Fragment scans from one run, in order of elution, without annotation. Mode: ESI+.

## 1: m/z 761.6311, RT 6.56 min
#mass/charge  norm. int. (%)
86.098  4.3
125.000  10.2
184.073  100.0
184.856  4.7
184.962  6.2
185.075  40.0
497.342  2.6
522.355  2.3
523.361  3.7
578.522  3.2
759.161  21.0

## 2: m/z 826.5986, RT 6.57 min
#mass/charge  norm. int. (%)
184.073  3.4
201.164  0.8
203.181  0.6
269.228  0.9
287.237  1.2
313.255  1.0
341.305  1.7
361.279  1.0
362.279  0.6
627.535  18.2
641.553  19.1
685.577  21.0
724.515  0.7
725.530  4.0
761.583  0.7
761.601  0.8
766.471  0.8
766.566  0.6
766.595  0.6
768.593  24.5
808.649  0.7
826.587  100.0

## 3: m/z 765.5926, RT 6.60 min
#mass/charge  norm. int. (%)
184.072  2.9
579.536  10.4
580.540  100.0
625.521  5.8

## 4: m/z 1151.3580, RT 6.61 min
#mass/charge  norm. int. (%)
184.069  15.4
599.506  16.7
723.511  22.9
724.513  14.5
746.508  9.3
760.573  80.3
760.603  49.8
761.551  10.2
761.590  100.0
782.545  27.0
782.569  50.5
782.599  38.2
783.556  43.0
786.578  16.7
787.592  9.6
794.580  10.4
794.608  16.0
794.628  9.6
795.583  12.0
795.615  15.2
816.597  19.5
1151.345  46.8

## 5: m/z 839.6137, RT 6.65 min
#mass/charge  norm. int. (%)
184.072  9.2
185.076  2.9
186.077  1.9
653.548  2.2
654.554  23.9
655.563  18.3
752.544  0.6
781.596  0.7
839.624  100.0

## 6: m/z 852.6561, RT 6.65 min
#mass/charge  norm. int. (%)
184.073  10.8
653.549  8.9
751.548  2.8
794.605  100.0
852.652  32.8

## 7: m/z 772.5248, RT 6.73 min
#mass/charge  norm. int. (%)
164.007  1.0
184.073  6.4
185.077  1.1
463.225  0.9
603.537  5.8
609.524  0.8
629.541  2.3
630.538  1.2
631.524  10.6
649.520  0.8
729.483  13.2
772.531  100.0

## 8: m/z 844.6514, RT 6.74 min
#mass/charge  norm. int. (%)
184.073  11.8
786.602  100.0
787.604  2.9
844.647  30.7

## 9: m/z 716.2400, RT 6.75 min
#mass/charge  norm. int. (%)
184.065  18.3
407.318  3.0
575.506  100.0
601.522  9.2
601.536  7.1
609.270  8.4
667.487  7.8
699.518  4.0

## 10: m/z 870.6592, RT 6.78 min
#mass/charge  norm. int. (%)
184.073  13.9
811.602  2.7
812.609  48.8
870.657  100.0

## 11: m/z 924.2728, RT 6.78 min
#mass/charge  norm. int. (%)
184.072  2.0
221.087  1.9
267.003  2.1
281.054  4.0
341.021  8.8
355.068  19.9
371.103  20.8
415.040  2.1
429.087  21.1
445.120  13.7
503.091  2.5
519.131  2.0
519.149  3.0
577.135  1.8
836.608  4.7
837.618  9.3
837.650  3.2
889.196  2.4
889.230  6.2
889.253  1.9
907.648  2.7
924.267  100.0

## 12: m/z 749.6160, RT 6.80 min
#mass/charge  norm. int. (%)
184.073  100.0
185.075  17.6
359.261  2.8
361.275  9.6
387.288  3.6
390.276  6.3
609.524  6.4
747.193  3.5

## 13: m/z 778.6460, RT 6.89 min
#mass/charge  norm. int. (%)
184.072  14.5
361.274  2.1
362.277  2.8
365.264  2.6
388.289  3.1
389.297  2.4
413.304  3.1
414.311  5.6
415.310  4.8
417.292  2.4
593.551  5.8
637.554  56.2
720.588  100.0

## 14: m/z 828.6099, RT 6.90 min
#mass/charge  norm. int. (%)
184.072  4.4
297.256  0.7
315.266  2.5
341.299  0.7
603.533  1.3
604.536  3.8
627.548  1.1
628.538  4.8
629.542  6.8
643.568  6.8
687.586  31.8
768.593  1.5
769.556  4.4
770.606  21.9
828.617  100.0

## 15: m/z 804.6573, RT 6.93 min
#mass/charge  norm. int. (%)
184.073  13.6
619.564  2.4
746.606  100.0
804.655  15.8

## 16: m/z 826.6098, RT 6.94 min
#mass/charge  norm. int. (%)
184.073  4.3
185.078  0.8
262.050  1.0
341.303  1.5
544.332  0.9
603.541  1.0
627.534  34.1
628.541  0.9
641.586  8.1
646.607  1.0
739.538  0.8
739.561  0.9
768.556  27.0
808.641  0.7
823.950  0.7
826.614  100.0

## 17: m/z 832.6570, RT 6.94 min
#mass/charge  norm. int. (%)
184.073  13.2
369.209  2.4
603.523  2.2
604.538  6.4
691.579  2.1
745.561  2.5
747.596  4.3
747.633  3.5
774.599  100.0
789.463  6.3
832.647  44.1

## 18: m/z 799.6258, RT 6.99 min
#mass/charge  norm. int. (%)
149.022  4.7
184.073  100.0
185.076  25.3
186.080  13.3
391.284  10.5
392.288  12.9
614.555  8.8
656.552  4.6
658.576  6.4
740.522  4.9
756.500  10.3
784.576  4.6
785.593  3.5

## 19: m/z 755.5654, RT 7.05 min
#mass/charge  norm. int. (%)
364.257  2.5
365.265  4.2
366.268  3.7
389.304  4.0
390.308  7.2
391.312  10.3
392.313  5.0
514.324  1.0
612.536  0.9
613.549  3.6
614.558  43.0
737.555  1.2
755.571  100.0

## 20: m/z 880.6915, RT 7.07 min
#mass/charge  norm. int. (%)
184.072  13.8
627.539  18.3
762.600  24.9
763.613  7.4
778.567  2.1
779.581  3.8
820.508  3.8
822.634  100.0
823.653  2.8
880.704  16.2

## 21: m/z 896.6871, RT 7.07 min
#mass/charge  norm. int. (%)
184.074  10.1
796.617  6.4
838.625  100.0
839.649  2.7
896.679  44.9

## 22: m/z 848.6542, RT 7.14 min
#mass/charge  norm. int. (%)
184.073  14.9
789.623  5.1
790.621  41.1
848.655  100.0

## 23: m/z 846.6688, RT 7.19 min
#mass/charge  norm. int. (%)
184.074  10.7
788.617  100.0
846.668  27.6

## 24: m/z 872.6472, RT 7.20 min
#mass/charge  norm. int. (%)
184.072  11.4
814.634  100.0

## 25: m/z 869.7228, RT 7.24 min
#mass/charge  norm. int. (%)
184.073  14.3
684.601  3.7
811.667  100.0
812.669  2.2
869.717  21.1

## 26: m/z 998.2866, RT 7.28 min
#mass/charge  norm. int. (%)
207.030  0.7
223.065  1.0
267.004  1.4
281.052  4.9
297.083  0.8
341.022  4.9
355.071  14.5
371.102  15.1
415.038  0.6
429.089  11.6
445.120  10.0
503.109  6.0
519.136  3.2
579.550  0.5
720.550  0.8
963.256  10.2
995.126  0.7
998.287  100.0

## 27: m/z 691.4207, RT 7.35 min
#mass/charge  norm. int. (%)
301.142  29.9
413.267  100.0
691.420  27.7

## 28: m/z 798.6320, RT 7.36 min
#mass/charge  norm. int. (%)
149.024  4.3
184.073  24.4
279.157  2.6
391.286  21.5
613.516  3.1
655.563  7.4
656.563  9.0
657.570  100.0
739.529  3.5

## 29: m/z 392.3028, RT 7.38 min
#mass/charge  norm. int. (%)
71.087  2.9
113.132  2.5
121.029  2.2
149.023  100.0
150.027  49.8
167.033  10.9
168.036  5.7
262.154  2.4
279.159  4.8
280.162  8.2

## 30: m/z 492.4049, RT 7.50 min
#mass/charge  norm. int. (%)
101.106  3.2
102.128  100.0
149.019  2.2
251.045  5.3
279.148  2.0
307.108  3.2
307.121  3.8
363.173  17.9
391.288  5.1
411.090  2.5
419.229  7.2
475.272  4.5
475.296  21.9
475.326  3.3
492.404  77.8

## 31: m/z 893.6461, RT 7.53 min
#mass/charge  norm. int. (%)
184.071  6.4
301.143  11.9
615.494  100.0
616.517  3.1
806.601  7.2
811.634  3.4
811.681  3.6
833.505  15.9
835.659  5.7

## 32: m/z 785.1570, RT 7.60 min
#mass/charge  norm. int. (%)
123.094  22.1
184.072  53.2
184.088  15.0
393.327  13.2
394.339  4.4
600.498  8.1
600.522  16.3
604.610  32.7
605.584  49.1
623.611  49.8
643.573  22.5
644.597  100.0
760.573  6.1
767.652  24.5

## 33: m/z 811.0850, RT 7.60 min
#mass/charge  norm. int. (%)
146.981  2.5
184.072  31.1
626.516  3.3
626.585  18.5
627.590  54.5
628.586  33.6
630.633  3.7
648.626  2.9
649.636  4.2
669.567  2.6
670.576  4.8
670.618  2.7
750.570  17.8
750.658  2.3
751.579  85.7
752.575  100.0
776.592  14.6
787.677  32.8
793.661  2.8
809.077  2.2

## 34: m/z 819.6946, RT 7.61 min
#mass/charge  norm. int. (%)
184.073  11.7
604.596  8.1
612.608  11.3
630.627  7.6
634.590  13.1
636.631  48.3
760.619  100.0
761.602  9.2
790.113  14.0
790.614  11.3
802.680  4.5

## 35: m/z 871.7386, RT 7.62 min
#mass/charge  norm. int. (%)
184.073  15.7
813.683  100.0
814.687  2.4
871.738  17.1

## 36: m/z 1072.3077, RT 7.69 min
#mass/charge  norm. int. (%)
221.087  1.1
267.000  1.2
281.052  4.2
297.083  0.9
341.015  3.7
355.070  14.6
361.270  1.7
371.101  13.2
415.038  1.5
429.088  9.1
445.121  9.5
503.107  4.5
519.144  1.8
577.134  1.4
597.487  4.1
663.452  1.0
664.457  3.2
665.465  2.1
682.508  1.0
1037.244  3.5
1037.275  6.7
1072.311  100.0

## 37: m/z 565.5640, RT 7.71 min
#mass/charge  norm. int. (%)
256.262  0.8
257.262  0.6
281.295  5.4
282.278  17.1
299.309  6.6
309.326  5.7
310.311  15.9
311.252  0.6
327.334  7.1
547.504  1.8
547.522  1.6
547.570  1.3
563.774  0.5
565.562  100.0

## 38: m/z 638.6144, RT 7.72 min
#mass/charge  norm. int. (%)
59.061  5.9
271.241  2.2
289.257  2.0
311.297  1.8
313.274  7.9
314.277  10.4
315.285  3.7
339.277  4.3
340.300  3.6
363.290  4.0
364.293  9.9
365.295  7.5
523.452  6.7
523.475  9.4
585.555  2.4
589.554  4.7
603.527  31.7
603.568  4.3
620.602  4.0
621.530  23.9
621.598  3.1
638.610  100.0

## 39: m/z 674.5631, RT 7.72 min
#mass/charge  norm. int. (%)
189.173  1.8
203.187  1.5
215.177  1.5
217.195  1.2
227.176  1.9
295.240  1.6
297.246  1.4
297.260  2.0
299.259  3.0
313.250  4.3
315.271  4.6
325.273  16.1
327.290  13.5
387.292  12.9
389.306  15.5
402.282  2.2
415.314  2.5
576.530  1.1
581.223  1.1
639.531  17.3
657.546  40.9
674.569  100.0

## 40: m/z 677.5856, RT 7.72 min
#mass/charge  norm. int. (%)
59.062  10.8
562.527  1.0
579.510  3.4
579.543  5.6
604.518  1.4
659.563  0.7
659.591  2.5
659.646  2.7
677.580  100.0

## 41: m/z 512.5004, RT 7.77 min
#mass/charge  norm. int. (%)
85.098  0.7
89.060  3.5
95.084  0.9
133.085  2.9
228.230  1.3
253.231  1.0
256.265  9.8
256.278  1.7
274.274  1.3
283.265  12.4
311.291  0.5
327.203  14.7
434.434  1.0
445.434  1.0
463.436  3.5
463.470  0.7
477.440  1.4
477.476  0.7
495.404  3.6
495.480  7.2
510.893  1.8
512.504  100.0

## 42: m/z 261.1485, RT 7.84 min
#mass/charge  norm. int. (%)
98.974  100.0
99.979  23.6
140.000  24.6
141.004  28.0
158.993  10.8
159.031  5.4
159.999  16.3
160.024  16.3
160.036  19.0
201.057  24.3
261.148  31.2

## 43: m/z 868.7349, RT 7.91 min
#mass/charge  norm. int. (%)
59.062  7.3
184.073  36.1
264.269  7.0
630.615  19.7
648.626  3.7
648.653  4.0
683.596  100.0
727.639  6.3
792.669  45.2
810.695  18.3

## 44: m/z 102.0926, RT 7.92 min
#mass/charge  norm. int. (%)
57.074  2.3
58.068  6.0
60.047  100.0
60.084  49.7
74.100  3.7
84.082  2.2
102.091  17.5

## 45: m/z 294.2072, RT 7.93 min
#mass/charge  norm. int. (%)
119.053  4.2
121.063  5.6
123.043  5.7
146.072  7.7
161.097  100.0
165.049  6.6
173.972  8.4
193.118  5.3
203.104  54.5
211.148  5.6
211.160  9.3
221.090  5.7
221.116  52.0
234.144  5.9
235.143  5.9
238.138  3.9
252.130  12.2
259.186  8.2
277.155  6.4
277.178  54.9
277.213  4.3
277.232  16.0

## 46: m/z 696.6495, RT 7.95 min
#mass/charge  norm. int. (%)
59.062  2.9
102.094  6.7
102.128  11.9
293.187  2.9
295.193  2.9
321.209  4.8
579.546  2.7
580.535  2.7
581.542  61.0
620.602  4.9
620.636  5.2
623.385  9.5
638.459  2.8
638.593  5.0
638.620  3.2
643.635  4.3
661.566  2.9
661.608  3.5
679.462  4.8
679.517  8.0
679.564  4.4
696.651  100.0

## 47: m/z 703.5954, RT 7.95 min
#mass/charge  norm. int. (%)
59.065  18.9
184.074  76.0
312.260  5.5
584.577  18.9
605.551  5.8
617.503  9.7
618.487  7.8
618.520  100.0
641.489  17.8
643.508  9.9
643.539  16.8
643.600  5.9
685.592  8.2
685.630  14.3

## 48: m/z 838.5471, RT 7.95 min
#mass/charge  norm. int. (%)
184.071  6.0
265.264  3.1
293.302  2.7
640.633  2.1
653.545  100.0
658.648  5.2
697.614  8.2
761.508  4.5
773.527  2.1
773.553  3.2
779.586  2.4
820.691  26.9

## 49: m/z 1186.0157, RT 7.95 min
#mass/charge  norm. int. (%)
591.494  33.8
617.509  100.0
1126.456  2.0
1186.004  27.6

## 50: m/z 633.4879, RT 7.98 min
#mass/charge  norm. int. (%)
251.241  0.7
354.413  0.7
355.296  0.7
355.401  0.6
560.512  0.7
560.536  0.7
615.574  0.9
615.604  1.3
633.485  100.0

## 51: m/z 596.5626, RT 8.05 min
#mass/charge  norm. int. (%)
69.071  2.2
245.221  2.1
311.259  38.3
313.273  21.2
337.275  20.7
339.292  7.8
561.520  100.0
578.527  4.1
578.589  6.1
579.537  67.8

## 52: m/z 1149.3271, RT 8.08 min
#mass/charge  norm. int. (%)
342.021  3.7
355.068  4.9
357.076  3.3
371.101  7.2
429.089  3.6
445.115  4.4
447.112  3.6
504.100  3.2
778.589  4.3
815.700  5.1
826.657  3.7
827.175  4.5
834.669  5.5
835.176  11.7
835.678  2.8
837.676  13.9
838.688  7.5
839.688  11.0
1114.267  5.3
1114.299  4.1
1145.685  4.0
1149.326  100.0

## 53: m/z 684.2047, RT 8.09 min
#mass/charge  norm. int. (%)
73.049  0.6
147.065  1.5
207.031  2.3
221.082  4.8
267.002  2.3
281.051  2.6
295.115  0.6
324.977  0.7
341.018  16.3
355.070  10.3
400.985  2.0
429.088  25.2
445.115  0.9
563.069  0.9
651.157  0.6
684.204  100.0

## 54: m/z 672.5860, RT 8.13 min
#mass/charge  norm. int. (%)
159.116  2.4
173.132  2.8
201.164  3.6
213.168  2.2
215.178  3.2
264.271  2.7
295.246  5.8
313.254  10.1
387.291  34.7
389.305  7.4
415.320  2.0
637.560  30.7
654.550  2.9
654.623  11.6
655.482  2.2
655.567  100.0
672.587  81.7

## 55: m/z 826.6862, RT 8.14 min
#mass/charge  norm. int. (%)
184.073  22.4
627.536  2.3
654.616  12.9
655.622  2.3
685.611  5.9
778.607  24.5
779.610  7.2
808.696  5.9
815.701  100.0
816.707  33.0

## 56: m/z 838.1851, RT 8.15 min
#mass/charge  norm. int. (%)
653.549  8.4
654.617  23.4
655.619  41.7
778.611  33.8
779.614  100.0
836.005  3.2
838.185  6.2

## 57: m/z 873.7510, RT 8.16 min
#mass/charge  norm. int. (%)
184.073  14.7
815.701  100.0
873.742  34.5

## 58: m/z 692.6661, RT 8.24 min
#mass/charge  norm. int. (%)
59.063  6.0
301.141  12.7
302.144  8.7
413.267  26.7
414.270  40.3
577.519  68.9
616.595  1.5
657.576  3.8
675.497  2.9
675.588  3.2
692.661  100.0

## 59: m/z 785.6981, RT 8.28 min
#mass/charge  norm. int. (%)
184.075  3.7
264.271  2.8
512.419  29.6
530.430  93.4
600.504  3.1
600.522  2.9
605.610  2.8
605.635  4.1
622.601  2.8
767.654  12.5
767.685  5.9
768.507  3.2
768.656  100.0
769.664  2.1

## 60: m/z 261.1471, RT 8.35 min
#mass/charge  norm. int. (%)
71.952  7.6
98.975  100.0
99.978  31.7
140.003  15.9
141.009  18.6
158.991  15.5
159.034  24.0
160.006  31.2
160.038  34.0
173.126  11.8
200.058  3.2
200.980  3.2
201.063  23.8
208.178  9.7
219.106  13.3
226.187  30.3

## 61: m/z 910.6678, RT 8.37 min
#mass/charge  norm. int. (%)
432.350  2.6
492.372  23.9
552.393  1.6
632.590  1.2
834.673  0.6
847.596  0.8
850.647  6.3
852.663  1.1
907.805  0.7
910.663  100.0

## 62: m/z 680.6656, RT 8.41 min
#mass/charge  norm. int. (%)
59.063  14.6
264.266  1.3
409.334  1.1
439.202  1.8
495.261  7.0
551.332  6.9
604.604  5.4
607.385  9.5
622.617  1.0
662.647  0.8
663.452  34.4
680.666  100.0

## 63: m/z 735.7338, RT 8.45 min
#mass/charge  norm. int. (%)
88.113  24.7
184.074  1.5
264.268  3.2
550.490  1.6
612.611  1.8
630.612  20.4
648.626  8.5
735.735  100.0

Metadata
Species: Mus musculus
Sample: genotype: wild type; method: QTOF positive mode; material: macrophages; treatment: adipocyte conditioned medium, BSA
Data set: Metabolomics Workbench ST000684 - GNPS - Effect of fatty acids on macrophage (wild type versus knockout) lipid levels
